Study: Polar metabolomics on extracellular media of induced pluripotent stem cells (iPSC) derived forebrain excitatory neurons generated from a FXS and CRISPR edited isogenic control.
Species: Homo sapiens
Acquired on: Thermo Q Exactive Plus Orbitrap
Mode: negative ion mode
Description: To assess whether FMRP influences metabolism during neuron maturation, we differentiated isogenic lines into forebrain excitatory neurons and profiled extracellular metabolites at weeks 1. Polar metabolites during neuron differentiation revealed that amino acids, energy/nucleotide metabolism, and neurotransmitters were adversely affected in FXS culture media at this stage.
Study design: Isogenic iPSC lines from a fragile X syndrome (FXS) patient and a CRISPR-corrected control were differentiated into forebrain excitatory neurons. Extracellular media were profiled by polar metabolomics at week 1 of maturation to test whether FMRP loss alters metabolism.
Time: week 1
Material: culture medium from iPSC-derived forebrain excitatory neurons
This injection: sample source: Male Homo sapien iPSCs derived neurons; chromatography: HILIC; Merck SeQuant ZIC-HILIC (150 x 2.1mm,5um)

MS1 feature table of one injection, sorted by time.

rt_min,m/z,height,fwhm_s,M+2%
7.68,319.007,4.3e4,9,-
7.68,129.038,4.2e4,13,-
7.68,161.008,3.8e4,10,-
7.70,162.838,2.3e5,25,-
7.70,199.804,1.9e5,29,-
7.70,117.020,1.0e5,7,-
7.70,94.003,1.0e5,16,-
7.70,151.062,9.5e4,27,-
7.70,396.021,9.2e4,7,-
7.70,76.003,7.3e4,10,-
7.70,171.831,5.9e4,6,-
7.70,398.018,5.6e4,9,37
7.70,79.029,5.3e4,6,-
7.70,187.097,5.0e4,24,-
7.70,84.044,4.9e4,26,-
7.70,177.041,4.7e4,10,-
7.70,94.040,4.0e4,7,-
7.70,280.117,3.5e4,13,-
7.70,96.044,3.0e4,7,-
7.70,453.980,3.0e4,9,-
7.70,455.978,2.9e4,9,-
7.72,136.891,1.5e5,30,-
7.72,168.835,1.3e5,30,-
7.72,172.035,1.0e5,14,-
7.72,371.137,9.7e4,7,-
7.72,158.071,8.6e4,39,-
7.72,345.080,8.3e4,10,-
7.72,104.024,5.8e4,12,-
7.72,127.050,5.6e4,16,-
7.72,98.035,5.6e4,12,-
7.72,137.046,5.3e4,27,-
7.72,153.030,5.0e4,12,-
7.72,72.992,4.8e4,7,-
7.72,201.801,4.8e4,7,-
7.72,237.081,3.8e4,12,-
7.72,155.045,3.2e4,6,-
7.72,215.056,3.2e4,6,-
7.72,221.104,3.2e4,10,-
7.72,175.996,3.1e4,6,-
7.72,103.039,3.1e4,9,-
7.73,583.198,6.8e4,7,-
7.73,561.215,5.4e4,8,-
7.75,368.125,8.4e4,11,-
7.77,144.045,4.1e4,7,-
7.77,115.003,3.9e4,10,-
7.80,248.919,7.9e4,10,-
7.80,293.011,7.4e4,7,-
7.80,295.056,5.7e4,9,53
7.80,311.033,4.7e4,6,-
7.80,151.039,4.4e4,7,-
7.80,94.037,3.5e4,12,-
7.80,319.047,3.2e4,6,-
7.80,112.984,3.1e4,10,-
7.80,246.922,1.0e5,10,-
7.80,302.086,3.3e4,9,-
7.82,178.006,1.5e5,10,-
7.82,317.050,5.6e4,7,-
7.82,253.915,3.7e4,7,-
7.82,329.006,3.1e4,12,-
7.82,421.145,1.3e5,9,-
7.82,301.134,5.3e4,11,-
7.84,193.065,9.7e4,10,-
7.84,158.030,7.9e4,16,-
7.84,140.071,6.4e4,63,-
7.84,167.107,4.4e4,12,-
7.84,251.918,4.1e4,6,-
7.84,231.088,3.0e4,14,-
7.85,308.116,4.3e4,13,-
7.87,519.178,7.4e4,10,-
7.87,176.046,6.0e4,11,-
7.87,379.139,5.5e4,10,-
7.87,167.057,4.6e4,76,-
7.87,215.093,4.3e4,22,-
7.87,146.965,3.7e4,6,-
7.87,126.019,3.5e4,10,-
7.87,243.088,3.0e4,4,-
7.87,422.114,5.4e4,12,-
7.87,553.129,5.0e4,9,37
7.87,330.004,4.1e4,10,-
7.89,196.062,1.5e5,16,-
7.89,293.029,1.4e5,10,-
7.89,412.088,1.3e5,9,-
7.89,94.003,1.3e5,11,-
7.89,158.043,1.2e5,16,-
7.89,211.073,1.2e5,11,-
7.89,394.115,1.2e5,10,-
7.89,205.072,1.0e5,11,-
7.89,185.046,9.6e4,14,-
7.89,199.073,9.4e4,19,-
7.89,117.020,8.7e4,17,-
7.89,259.079,8.6e4,14,-
7.89,182.046,8.5e4,11,-
7.89,223.074,8.0e4,4,-
7.89,103.998,7.9e4,36,-
7.89,224.094,7.6e4,9,-
7.89,110.043,7.5e4,40,-
7.89,172.051,6.7e4,9,-
7.89,177.041,6.5e4,23,-
7.89,135.019,6.3e4,7,-
7.89,117.045,6.0e4,13,-
7.89,535.156,5.9e4,11,-
7.89,170.046,5.9e4,12,-
7.89,203.057,5.1e4,10,-
7.89,155.045,4.8e4,6,-
7.89,164.065,4.4e4,14,-
7.89,264.100,4.3e4,27,-
7.89,219.088,4.3e4,13,-
7.89,276.101,3.9e4,4,-
7.89,400.119,3.7e4,12,-
7.89,158.126,3.6e4,6,-
7.89,268.096,3.5e4,4,-
7.89,115.050,3.2e4,7,-
7.89,231.099,3.2e4,19,-
7.89,273.111,3.2e4,4,-
7.89,250.085,3.0e4,7,-
7.89,260.115,2.9e4,4,-
7.90,400.132,1.6e5,10,-
7.90,245.095,4.6e4,10,-
7.90,413.085,4.5e4,10,-
7.92,88.039,2.8e5,6,-
7.92,119.047,1.7e5,13,-
7.92,305.104,1.5e5,11,-
7.92,281.073,1.3e5,14,-
7.92,460.168,9.8e4,12,-
7.92,75.027,9.5e4,11,-
7.92,159.030,8.9e4,27,-
7.92,115.014,5.1e4,7,-
7.92,295.024,5.0e4,10,-
7.92,414.083,4.8e4,10,-
7.92,123.030,3.8e4,6,-
7.92,557.138,3.4e4,10,-
7.92,541.173,3.2e4,10,-
7.92,378.137,1.8e5,10,-
7.92,580.183,3.7e4,16,-
7.94,203.028,3.0e5,13,-
7.94,122.063,1.4e5,13,-
7.94,207.081,1.2e5,11,-
7.94,295.096,1.1e5,9,-
7.94,275.057,9.2e4,14,-
7.94,329.139,8.1e4,11,-
7.94,174.008,7.8e4,16,-
7.94,244.083,6.6e4,6,-
7.94,267.066,5.5e4,24,-
7.94,180.066,5.4e4,36,-
7.94,416.096,4.6e4,14,-
7.94,265.148,4.1e4,30,-
7.94,123.901,4.0e4,36,-
7.94,380.134,3.8e4,10,-
7.94,261.068,3.5e4,13,-
7.94,296.127,3.5e4,4,-
7.94,302.128,3.0e4,6,-
7.96,71.013,2.7e5,14,-
7.96,118.091,8.5e4,10,-
7.96,146.024,7.6e4,229,-
7.96,135.029,7.6e4,23,-
7.96,217.072,5.7e4,35,-
7.96,190.062,4.5e4,20,-
7.96,144.044,4.2e4,22,-
7.96,220.083,3.3e4,4,-
7.96,307.095,3.1e4,17,-
7.97,237.091,2.9e5,24,-
7.99,126.055,8.4e4,74,-
7.99,292.017,5.8e4,14,-
7.99,162.030,5.4e4,13,-
7.99,211.097,5.4e4,91,-
7.99,281.061,4.7e4,10,-
7.99,77.968,4.2e4,20,-
7.99,340.071,3.9e4,16,-
7.99,307.085,3.6e4,22,-
7.99,122.071,3.4e4,6,-
7.99,439.142,3.2e4,17,-
7.99,390.137,3.0e4,7,-
7.99,146.965,3.0e4,6,-
8.01,331.036,3.5e4,12,-
8.02,271.091,1.8e5,10,-
8.02,329.040,6.4e4,13,-
8.04,200.053,1.5e5,16,-
8.04,212.053,1.2e5,16,-
8.06,307.103,9.5e4,17,-
8.06,154.054,6.3e4,7,-
8.06,162.055,3.7e4,10,-
8.06,317.085,3.6e4,10,-
8.06,200.041,3.2e4,6,-
8.08,242.052,2.2e5,6,-
8.08,176.056,1.6e5,26,-
8.08,316.115,1.4e5,22,-
8.08,196.072,5.8e4,36,-
8.08,139.006,5.7e4,30,-
8.08,151.039,4.6e4,45,-
8.08,132.029,4.5e4,7,-
8.08,180.033,3.5e4,26,-
8.08,158.126,3.4e4,16,-
8.11,131.053,1.4e5,13,-
8.11,154.055,1.3e5,12,-
8.11,283.030,1.2e5,22,-
8.11,94.003,9.2e4,6,-
8.11,164.082,6.5e4,6,-
8.11,92.046,6.2e4,13,-
8.11,108.044,5.7e4,62,-
8.11,335.129,5.1e4,11,-
8.11,180.077,4.5e4,17,-
8.11,149.035,4.4e4,10,-
8.11,167.107,4.3e4,17,-
8.11,76.003,4.2e4,6,-
8.11,218.068,4.2e4,6,-
8.11,79.029,4.2e4,17,-
8.11,268.104,4.0e4,4,-
8.11,98.035,3.8e4,9,-
8.11,100.003,3.8e4,10,-
8.11,262.094,3.8e4,19,-
8.11,153.030,3.4e4,6,-
8.11,96.044,3.4e4,7,-
8.11,185.154,3.3e4,43,-
8.11,154.041,2.9e4,7,-
8.11,248.065,3.0e4,10,-
8.13,93.045,3.0e5,10,-
8.13,143.034,2.6e5,26,-
8.13,154.067,1.0e5,10,-
8.13,359.120,8.1e4,10,-
8.13,172.051,5.0e4,10,-
8.13,135.030,4.8e4,6,-
8.13,220.101,4.8e4,11,-
8.13,220.084,3.4e4,4,-
8.13,203.057,3.1e4,9,-
8.13,132.039,2.9e4,6,-
8.16,331.114,2.9e5,16,-
8.16,176.043,2.4e5,13,-
8.16,119.034,2.0e5,23,-
8.16,160.081,2.0e5,22,-
8.16,155.058,1.8e5,26,-
8.16,547.170,1.6e5,16,7
8.16,187.072,1.5e5,14,-
8.16,349.162,7.1e4,16,-
8.16,417.188,6.9e4,23,-
8.16,546.173,3.9e4,16,-
8.16,112.984,3.7e4,14,-
8.16,258.047,3.4e4,9,-
8.16,102.027,3.2e4,16,-
8.16,141.016,3.1e4,9,-
8.18,286.102,5.2e4,11,-
8.18,90.026,4.8e4,29,-
8.18,366.049,3.5e4,36,-
8.18,346.056,4.5e4,14,-
8.20,110.071,2.1e5,55,-
8.20,195.050,2.1e5,19,-
8.20,83.013,8.1e4,27,-
8.20,95.013,7.4e4,23,-
8.20,401.076,4.2e4,14,-
8.20,99.044,3.3e4,6,-
8.20,367.081,3.1e4,16,-
8.23,125.023,1.5e5,27,-
8.23,365.052,1.4e5,51,-
8.23,97.028,5.3e4,30,-
8.23,96.044,3.6e4,25,-
8.23,151.076,3.4e4,23,-
8.25,165.018,1.8e5,22,-
8.25,154.068,1.0e5,13,-
8.25,229.988,6.8e4,71,-
8.25,126.002,6.1e4,13,-
8.25,133.013,4.6e4,13,-
8.25,111.008,4.5e4,35,-
8.25,120.995,3.9e4,13,-
8.25,227.065,3.5e4,9,-
8.25,166.017,3.1e4,6,-
8.26,239.064,7.3e4,8,-
8.26,490.166,3.4e4,11,-
8.28,157.013,1.1e5,13,-
8.28,146.058,1.1e5,16,-
8.28,399.046,7.2e4,48,-
8.28,356.051,6.4e4,13,-
8.28,367.047,5.7e4,49,-
8.28,361.008,4.8e4,19,-
8.28,356.150,4.4e4,14,-
8.28,344.095,4.1e4,20,-
8.28,249.047,3.2e4,13,-
8.28,357.077,2.9e4,14,-
8.28,380.088,5.7e4,7,-
8.28,475.148,3.2e4,9,-
8.30,103.002,2.3e5,13,-
8.30,381.085,2.0e5,7,3
8.30,72.992,1.8e5,17,-
8.30,230.039,1.7e5,14,-
8.30,163.024,1.6e5,13,-
8.30,292.059,1.2e5,10,-
8.30,101.071,8.6e4,14,-
8.30,154.055,8.4e4,10,-
8.30,99.008,8.2e4,26,-
8.30,335.095,7.7e4,13,-
8.30,459.170,5.7e4,9,-
8.30,301.059,5.6e4,13,-
8.30,103.039,4.6e4,16,-
8.30,278.013,4.5e4,10,-
8.30,136.039,3.7e4,19,-
8.30,152.071,3.0e4,12,-
8.30,149.054,2.9e4,7,-
8.32,147.067,2.0e5,7,-
8.32,149.046,1.5e5,10,-
8.32,361.087,9.6e4,10,-
8.32,117.020,7.2e4,6,-
8.32,481.165,5.4e4,10,-
8.32,84.044,5.3e4,23,-
8.32,170.046,5.0e4,9,-
8.32,148.062,5.0e4,14,-
8.32,311.110,5.0e4,12,-
8.32,132.019,4.4e4,7,-
8.32,468.170,4.4e4,11,-
8.32,162.030,4.2e4,7,-
8.32,215.093,4.1e4,7,-
8.32,185.046,3.9e4,7,-
8.32,319.027,3.9e4,14,-
8.32,212.057,3.7e4,6,-
8.32,149.035,3.4e4,6,-
8.32,220.084,3.3e4,6,-
8.32,329.078,3.3e4,13,-
8.35,142.040,5.9e4,10,-
8.35,176.082,4.7e4,6,-
8.35,147.055,3.8e4,6,-
8.35,158.054,3.8e4,6,-
8.35,219.088,3.3e4,6,-
8.35,224.068,3.1e4,17,-
8.35,226.084,3.1e4,4,-
8.35,434.140,8.9e4,10,-
8.37,113.034,2.1e5,10,-
8.37,299.098,1.7e5,13,-
8.37,154.055,7.4e4,13,-
8.37,193.027,5.3e4,10,-
8.37,168.014,3.3e4,12,-
8.40,228.990,6.5e4,39,-
8.40,201.019,5.9e4,17,-
8.40,207.036,5.5e4,14,-
8.40,370.087,4.6e4,16,-
8.40,126.019,4.1e4,22,-
8.40,163.039,3.5e4,9,-
8.40,222.098,1.2e5,13,-
8.40,466.124,1.2e5,12,-
8.42,98.035,4.8e4,9,-
8.42,90.932,3.3e4,23,-
8.42,443.140,4.6e4,16,-
8.44,114.018,1.6e5,19,-
8.44,117.020,8.6e4,10,-
8.44,535.152,7.8e4,10,6
8.44,94.003,6.4e4,13,-
8.44,104.024,6.2e4,10,-
8.44,76.003,5.1e4,7,-
8.44,218.068,4.1e4,10,-
8.44,135.019,3.8e4,17,-
8.44,197.083,3.6e4,14,-
8.44,84.019,3.3e4,12,-
8.44,141.030,3.1e4,6,-
8.44,118.004,3.1e4,10,-
8.44,79.029,3.1e4,6,-
8.45,529.159,4.7e4,13,-
8.47,608.206,8.4e4,9,6
8.47,363.091,7.2e4,10,-
8.47,135.030,6.9e4,17,-
8.47,182.046,4.7e4,33,-
8.47,115.014,4.2e4,6,-
8.47,288.070,4.1e4,12,-
8.47,212.057,4.1e4,7,-
8.47,115.050,3.4e4,9,-
8.47,158.054,3.4e4,19,-
8.47,218.104,3.3e4,10,-
8.47,219.088,3.2e4,7,-
8.47,216.023,3.0e4,12,-
8.47,180.066,3.0e4,12,-
8.49,460.168,6.3e4,12,-
8.49,293.099,5.1e4,12,-
8.49,212.067,4.7e4,13,-
8.49,153.028,4.0e4,14,-
8.49,117.045,3.2e4,20,-
8.50,308.098,1.3e5,18,-
8.50,379.083,4.3e4,16,-
8.52,227.992,1.7e5,77,-
8.52,172.051,4.8e4,20,-
8.52,188.093,4.6e4,16,-
8.52,123.901,4.1e4,32,-
8.52,149.035,3.6e4,14,-
8.52,144.045,3.4e4,12,-
8.52,162.055,3.3e4,12,-
8.54,87.044,2.3e5,174,-
8.54,377.086,1.4e5,16,-
8.54,201.089,3.4e4,12,-
8.56,162.959,4.6e4,12,-
8.56,295.103,4.4e4,10,-
8.56,265.084,4.4e4,13,-
8.56,194.042,3.3e4,6,-
8.57,258.071,6.2e4,13,-
8.59,284.099,1.0e5,17,-
8.59,215.093,3.9e4,23,-
8.59,172.070,3.4e4,9,-
8.64,245.075,7.6e4,25,-
8.64,184.007,4.9e4,28,-
8.64,112.050,3.3e4,20,-
8.64,210.019,3.1e4,12,-
8.64,163.039,3.0e4,51,-
8.66,88.039,2.8e5,30,-
8.66,154.055,8.6e4,9,-
8.66,144.066,8.2e4,104,-
8.66,253.029,6.2e4,16,-
8.66,185.046,4.9e4,19,-
